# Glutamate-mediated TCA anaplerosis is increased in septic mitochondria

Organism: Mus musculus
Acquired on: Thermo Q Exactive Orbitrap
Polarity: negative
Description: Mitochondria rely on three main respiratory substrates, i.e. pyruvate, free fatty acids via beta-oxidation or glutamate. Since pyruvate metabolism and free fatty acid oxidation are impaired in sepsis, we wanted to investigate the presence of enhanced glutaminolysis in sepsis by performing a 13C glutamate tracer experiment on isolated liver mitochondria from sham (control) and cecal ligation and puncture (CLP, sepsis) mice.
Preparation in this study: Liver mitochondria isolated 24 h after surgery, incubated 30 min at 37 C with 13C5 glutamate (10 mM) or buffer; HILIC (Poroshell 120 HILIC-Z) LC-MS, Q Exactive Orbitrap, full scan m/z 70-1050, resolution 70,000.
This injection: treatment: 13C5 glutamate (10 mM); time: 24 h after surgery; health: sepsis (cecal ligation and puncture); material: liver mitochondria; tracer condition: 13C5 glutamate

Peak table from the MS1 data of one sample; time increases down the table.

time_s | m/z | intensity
1048 | 119.035 | 2.3e5
1053 | 173.082 | 6.0e5
1054 | 103.040 | 3.4e6
1056 | 159.100 | 2.3e5
1057 | 103.040 | 3.4e6
1059 | 119.035 | 2.4e5
1063 | 127.015 | 1.0e6
1064 | 103.040 | 3.6e6
1064 | 159.100 | 4.7e5
1065 | 288.183 | 2.7e5
1069 | 285.133 | 2.7e5
1069 | 323.110 | 9.1e5
1071 | 159.106 | 6.5e5
1075 | 119.035 | 2.2e5
1081 | 103.040 | 3.4e6
1081 | 122.025 | 8.1e5
1081 | 75.009 | 7.3e5
1081 | 115.921 | 5.4e5
1083 | 103.040 | 3.1e6
1083 | 119.035 | 2.3e5
1083 | 295.113 | 1.3e6
1084 | 145.087 | 1.3e6
1084 | 159.100 | 8.7e5
1085 | 103.040 | 3.1e6
1085 | 127.015 | 1.1e6
1085 | 159.106 | 7.9e5
1087 | 342.199 | 4.9e5
1088 | 286.240 | 2.5e6
1088 | 341.195 | 2.6e6
1088 | 122.025 | 8.0e5
1088 | 423.199 | 4.6e5
1090 | 319.213 | 7.2e5
1092 | 75.009 | 6.5e5
1094 | 159.106 | 5.0e5
1094 | 103.040 | 3.5e6
1094 | 127.015 | 1.0e6
1094 | 116.929 | 3.6e5
1095 | 145.087 | 2.7e6
1096 | 316.167 | 2.2e5
1102 | 159.108 | 2.8e5
1111 | 103.040 | 3.8e6
1113 | 103.040 | 3.4e6
1113 | 174.060 | 4.0e5
1113 | 295.113 | 8.8e5
1114 | 344.220 | 3.4e5
1115 | 316.167 | 4.9e5
1117 | 146.091 | 8.1e5
1118 | 227.091 | 8.8e5
1118 | 119.035 | 2.2e5
1118 | 103.040 | 3.7e6
1120 | 103.040 | 3.2e6
1123 | 263.141 | 2.5e6
1124 | 87.045 | 5.2e6
1125 | 324.115 | 2.6e5
1125 | 319.098 | 2.2e5
1128 | 103.040 | 4.5e6
1128 | 165.020 | 1.4e6
1128 | 121.030 | 1.3e6
1128 | 142.124 | 6.3e5
1130 | 144.067 | 4.2e5
1132 | 419.231 | 2.2e5
1136 | 372.215 | 3.7e5
1136 | 371.231 | 2.8e5
1136 | 399.263 | 2.3e5
1137 | 103.040 | 4.1e6
1137 | 344.220 | 3.2e5
1141 | 174.114 | 4.5e5
1143 | 394.247 | 2.6e5
1148 | 87.045 | 5.1e6
1149 | 359.160 | 1.6e6
1149 | 150.002 | 5.8e5
1149 | 532.248 | 2.2e5
1149 | 316.167 | 2.1e6
1149 | 441.163 | 2.9e5
1149 | 398.171 | 2.3e5
1151 | 354.241 | 2.4e5
1151 | 362.209 | 2.7e5
1152 | 358.236 | 3.5e5
1155 | 328.225 | 2.8e5
1155 | 119.035 | 2.7e5
1155 | 103.040 | 5.1e6
1157 | 342.241 | 1.0e6
1158 | 175.098 | 2.8e6
1158 | 131.072 | 2.8e5
1159 | 348.194 | 2.3e5
1159 | 378.205 | 3.8e5
1161 | 113.022 | 6.2e5
1161 | 374.213 | 5.3e5
1161 | 241.193 | 3.9e5
1161 | 227.177 | 3.5e5
1161 | 285.256 | 2.6e5
1162 | 359.160 | 1.1e6
1162 | 415.319 | 3.3e5
1162 | 388.229 | 4.1e5
1162 | 181.010 | 3.5e5
1162 | 345.277 | 3.1e5
1162 | 246.982 | 2.9e5
1162 | 441.163 | 2.9e5
1163 | 330.183 | 3.2e5
1163 | 356.256 | 3.1e5
1165 | 263.013 | 5.2e5
1165 | 350.152 | 3.9e5
1165 | 223.021 | 2.9e6
1165 | 387.027 | 1.1e6
1165 | 345.016 | 6.1e5
1166 | 305.024 | 2.2e6
1166 | 469.031 | 2.5e5
1166 | 291.008 | 2.2e5
1166 | 241.070 | 2.1e5
1167 | 365.033 | 1.4e6
1167 | 447.036 | 5.6e5
1167 | 159.067 | 3.1e5
1167 | 284.030 | 2.8e5
1167 | 236.993 | 2.1e5
1168 | 283.029 | 2.8e6
1168 | 463.014 | 4.3e5
1168 | 156.991 | 2.6e5
1168 | 338.999 | 2.5e5
1168 | 427.020 | 2.3e5
1169 | 299.007 | 2.4e6
1169 | 202.027 | 1.3e6
1169 | 187.010 | 5.1e5
1169 | 229.057 | 3.7e5
1169 | 301.115 | 2.5e5
1169 | 209.005 | 2.1e5
1170 | 383.119 | 2.9e5
1170 | 359.016 | 2.3e5
1171 | 261.030 | 3.5e5
1171 | 189.980 | 2.6e5
1171 | 127.002 | 1.4e6
1171 | 202.988 | 6.1e5
1171 | 155.072 | 4.5e5
1171 | 174.993 | 3.4e5
1171 | 220.997 | 2.8e5
1172 | 381.010 | 1.4e6
1172 | 237.075 | 6.1e5
1172 | 715.399 | 3.9e5
1172 | 300.010 | 2.1e5
1172 | 317.093 | 4.6e5
1172 | 399.096 | 2.7e5
1172 | 185.031 | 2.2e5
1173 | 189.009 | 1.1e6
1173 | 218.007 | 8.3e5
1173 | 245.035 | 3.4e5
1174 | 103.040 | 5.2e6
1174 | 111.082 | 1.2e6
1174 | 127.015 | 1.7e6
1174 | 169.049 | 4.8e5
1175 | 103.040 | 4.4e6
1182 | 103.040 | 5.1e6
1185 | 356.256 | 3.1e5
1185 | 267.047 | 2.5e5
1186 | 137.025 | 9.0e5
1187 | 93.035 | 7.3e5
1188 | 170.083 | 1.2e6
1188 | 240.125 | 3.0e5
1188 | 185.044 | 1.4e6
1188 | 171.067 | 4.8e5
1190 | 127.077 | 3.6e5
1194 | 103.040 | 5.3e6
1196 | 126.905 | 4.7e5
1199 | 296.185 | 4.4e5
1200 | 357.313 | 2.2e5
1201 | 282.949 | 2.3e5
1203 | 214.182 | 3.8e6
1203 | 116.929 | 6.4e5
1203 | 221.140 | 6.1e5
1203 | 119.035 | 2.2e5
1208 | 311.141 | 2.1e6
1208 | 200.946 | 3.7e5
1208 | 321.229 | 3.4e5
1208 | 197.096 | 2.1e5
1210 | 89.025 | 9.4e5
1210 | 75.009 | 8.0e5
1210 | 115.040 | 3.5e5
1213 | 122.025 | 1.1e6
1213 | 169.087 | 4.2e5
1216 | 228.198 | 3.1e5
1217 | 203.129 | 1.0e6
1217 | 100.934 | 2.3e5
1217 | 145.087 | 2.6e6
1217 | 183.103 | 4.8e5
1219 | 241.074 | 3.3e5
1221 | 144.103 | 7.8e5
1223 | 172.098 | 6.8e5
1227 | 145.087 | 3.0e6
1227 | 245.159 | 4.3e5
1228 | 326.159 | 2.6e5
1229 | 244.156 | 3.1e6
1231 | 96.960 | 1.9e6
1233 | 119.035 | 2.2e5
1238 | 390.171 | 4.7e5
1238 | 404.187 | 4.5e5
1239 | 287.243 | 2.6e5
1240 | 198.114 | 2.0e6
1242 | 215.185 | 5.1e5
1243 | 187.098 | 2.6e6
1243 | 141.092 | 1.5e6
1244 | 300.219 | 3.6e5
1246 | 686.142 | 1.6e6
1246 | 291.083 | 4.2e5
1246 | 209.080 | 2.0e6
1246 | 708.123 | 5.3e5
1248 | 103.040 | 5.3e6
1248 | 187.098 | 4.5e6
1248 | 110.976 | 2.2e6
1248 | 125.097 | 7.4e5
1248 | 151.077 | 3.2e5
1248 | 148.953 | 2.2e5
1250 | 187.098 | 3.2e6
1256 | 411.397 | 4.0e5
1257 | 280.160 | 3.1e5
1261 | 135.045 | 3.4e6
1261 | 335.110 | 5.8e5
1261 | 183.103 | 2.9e5
1261 | 253.106 | 2.6e6
1261 | 285.133 | 8.0e5
1261 | 193.085 | 7.6e5
1262 | 172.106 | 2.4e6
1262 | 113.097 | 3.1e5
1263 | 115.921 | 1.0e6
1263 | 186.114 | 6.3e5
1263 | 209.068 | 2.8e5
1264 | 217.049 | 1.7e6
1264 | 256.229 | 1.2e6
1264 | 299.052 | 2.4e5
1267 | 165.979 | 3.1e5
1268 | 244.156 | 1.0e6
1269 | 386.231 | 2.7e5
1270 | 269.089 | 3.1e5
1270 | 173.130 | 2.3e5
1276 | 168.067 | 3.7e5
1277 | 125.061 | 2.4e5
1283 | 214.145 | 2.6e5
1287 | 399.324 | 1.3e6
1287 | 339.302 | 9.9e5
1287 | 357.313 | 3.6e5
1288 | 375.279 | 2.5e5
1292 | 197.119 | 7.9e5
1292 | 227.130 | 2.7e5
1293 | 103.040 | 3.1e6
1293 | 139.077 | 9.5e5
1295 | 499.413 | 8.7e5
1295 | 94.030 | 6.3e5
1295 | 75.009 | 6.0e5
1299 | 728.151 | 4.3e5
1301 | 242.110 | 1.2e6
1301 | 423.199 | 8.9e5
1301 | 244.081 | 6.5e5
1301 | 705.378 | 4.2e5
1302 | 323.110 | 1.2e6
1302 | 505.202 | 2.2e5
1302 | 523.288 | 1.6e6
1302 | 424.202 | 2.2e5
1303 | 319.213 | 4.6e6
1303 | 88.049 | 7.7e5
1303 | 405.113 | 3.5e5
1303 | 605.291 | 2.9e5
1305 | 217.062 | 3.1e5
1306 | 159.107 | 6.5e5
1308 | 121.030 | 7.1e5
1308 | 285.133 | 5.0e5
1311 | 127.015 | 1.1e6
1312 | 245.097 | 6.2e5
1313 | 159.106 | 3.8e5
1315 | 103.040 | 3.1e6
1316 | 184.098 | 5.7e5
1316 | 256.120 | 3.2e5
1318 | 103.040 | 3.7e6
1318 | 186.114 | 7.4e5
1318 | 159.106 | 3.5e5
1319 | 145.087 | 2.3e6
1320 | 103.040 | 3.7e6
1320 | 115.077 | 2.8e5
1323 | 103.040 | 2.9e6
1325 | 197.119 | 4.9e5
1325 | 183.005 | 2.4e5
1327 | 139.077 | 5.4e5
1327 | 201.114 | 2.3e5
1327 | 103.040 | 3.5e6
1329 | 393.290 | 2.3e5
1330 | 517.424 | 4.9e5
1331 | 357.313 | 2.2e6
1332 | 207.013 | 7.9e5
1333 | 214.145 | 2.2e5
1336 | 103.040 | 4.3e6
1336 | 127.015 | 1.2e6
1336 | 158.119 | 9.1e5
1336 | 218.140 | 8.8e5
1336 | 89.025 | 8.7e5
1336 | 101.025 | 6.5e5
1344 | 208.135 | 2.7e5
1344 | 144.103 | 4.1e5
1344 | 240.161 | 2.7e5
1346 | 228.161 | 7.3e5
1347 | 216.125 | 4.4e5
1348 | 255.086 | 1.1e6
1348 | 337.089 | 2.4e5
1348 | 242.177 | 2.1e5
1348 | 103.040 | 5.3e6
1348 | 173.082 | 4.2e6
1348 | 85.030 | 4.0e5
1349 | 244.156 | 3.9e5
1352 | 159.100 | 2.8e5
1352 | 156.103 | 5.2e6
1353 | 121.030 | 8.7e5
1353 | 122.025 | 8.3e5
1353 | 159.106 | 2.8e5
1353 | 170.119 | 2.2e5
1354 | 317.155 | 2.3e5
1355 | 288.182 | 3.9e6
1355 | 128.108 | 1.1e6
1355 | 388.271 | 5.1e5
1355 | 294.133 | 3.1e5
1355 | 264.138 | 3.0e5
1355 | 117.056 | 2.7e5
1355 | 159.106 | 2.4e5
1357 | 87.045 | 5.4e6
1358 | 157.107 | 5.8e5
1358 | 198.114 | 3.5e5
1360 | 103.040 | 4.2e6
1360 | 228.197 | 2.2e5
1360 | 370.272 | 2.1e5
1362 | 103.040 | 3.5e6
1363 | 279.082 | 1.3e6
1364 | 103.040 | 3.7e6
1372 | 240.125 | 1.0e6
1372 | 448.250 | 2.2e5
1373 | 388.229 | 4.5e5
1373 | 159.100 | 2.8e5
1373 | 548.339 | 2.7e5
1374 | 201.114 | 6.7e5
1375 | 284.224 | 1.0e6
1375 | 517.424 | 8.9e5
1375 | 393.290 | 3.9e5
1375 | 196.062 | 2.2e5
1377 | 357.313 | 5.1e6
1377 | 242.140 | 4.9e5
1377 | 314.234 | 4.1e5
1377 | 241.156 | 2.4e5
1379 | 168.990 | 4.7e6
1383 | 154.088 | 1.4e6
1383 | 201.125 | 1.2e6
1384 | 426.967 | 4.0e6
1384 | 294.983 | 3.4e6
1384 | 376.986 | 1.0e6
1384 | 448.949 | 1.0e6
1384 | 146.988 | 9.4e5
1384 | 101.002 | 3.4e5
1384 | 556.119 | 2.9e5
1384 | 86.061 | 2.9e5
1384 | 395.072 | 2.4e5
1385 | 458.990 | 2.3e5
1386 | 169.993 | 2.1e6
1386 | 168.986 | 4.8e5
1386 | 390.287 | 2.3e5
1388 | 229.145 | 2.3e5
1389 | 103.040 | 4.4e6
1389 | 145.087 | 1.6e6
1389 | 75.009 | 6.8e5
1389 | 321.045 | 4.0e5
1391 | 196.135 | 2.7e6
1393 | 352.248 | 3.5e5
1393 | 142.124 | 5.3e5
1394 | 226.146 | 3.2e6
1394 | 274.203 | 5.8e5
1394 | 369.277 | 4.9e5
1395 | 191.156 | 3.6e5
1395 | 149.061 | 2.3e5
1395 | 182.083 | 2.4e5
1397 | 370.272 | 2.5e5
1399 | 103.040 | 4.2e6
1400 | 209.130 | 1.9e6
1402 | 185.130 | 3.1e5
1404 | 185.119 | 5.5e5
1405 | 228.161 | 2.1e6
1406 | 231.115 | 4.5e5
1407 | 249.125 | 2.9e5
1409 | 285.256 | 3.9e5
1409 | 196.135 | 4.6e6
1409 | 199.044 | 2.6e5
1410 | 258.135 | 5.4e5
1412 | 499.413 | 2.4e6
1412 | 402.299 | 2.5e5
1412 | 103.040 | 3.5e6
1412 | 375.279 | 2.4e6
1412 | 385.308 | 6.1e5
1412 | 443.350 | 4.3e5
1414 | 500.417 | 7.2e5
1416 | 224.130 | 3.0e5
1417 | 228.125 | 9.8e5
1417 | 73.030 | 4.2e5
1417 | 169.087 | 2.4e5
1420 | 170.119 | 3.4e5
1421 | 552.440 | 4.6e5
1422 | 294.133 | 1.6e6
1422 | 376.137 | 4.1e5
1422 | 73.030 | 1.2e6
1423 | 173.119 | 2.9e5
1423 | 86.061 | 2.5e5
